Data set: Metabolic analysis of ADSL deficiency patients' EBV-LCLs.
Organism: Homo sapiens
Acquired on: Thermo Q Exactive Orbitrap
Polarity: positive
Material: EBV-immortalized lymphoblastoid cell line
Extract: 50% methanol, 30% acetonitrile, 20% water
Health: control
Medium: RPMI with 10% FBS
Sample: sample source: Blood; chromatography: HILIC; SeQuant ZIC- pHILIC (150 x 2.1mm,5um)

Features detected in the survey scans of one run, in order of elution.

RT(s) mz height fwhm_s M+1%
744 711.719 1.2e5 14 -
744 482.806 7.9e4 15 -
746 104.110 8.3e5 14 -
746 104.103 7.9e5 10 -
746 104.095 2.9e5 6 -
746 830.925 2.7e5 14 -
746 358.876 2.2e5 69 -
746 104.114 1.8e5 8 -
746 104.093 1.5e5 13 -
746 115.095 9.2e4 25 -
747 218.984 5.0e5 89 -
747 104.096 4.5e5 13 -
747 104.116 3.1e5 6 -
747 104.113 2.7e5 15 -
747 218.943 1.8e5 49 -
747 838.590 1.5e5 11 -
748 766.777 5.8e5 24 -
748 767.007 4.7e5 5 -
748 766.699 3.4e5 24 -
748 618.698 2.0e5 6 -
748 767.084 1.9e5 18 -
748 830.173 1.4e5 20 -
748 193.134 1.4e5 337 -
748 664.673 1.2e5 19 -
748 824.262 1.1e5 10 -
748 549.400 1.1e5 20 -
748 150.128 8.4e4 51 -
749 830.423 4.9e5 9 -
749 705.796 4.4e5 18 -
749 618.575 3.3e5 15 -
749 830.758 2.9e5 13 -
749 823.762 2.9e5 25 -
749 720.223 2.7e5 6 -
749 766.546 2.6e5 11 -
749 830.341 2.5e5 20 191
749 774.159 2.2e5 8 -
749 720.366 2.2e5 11 -
749 567.062 1.7e5 10 -
749 275.934 1.3e5 66 -
749 664.742 1.1e5 9 -
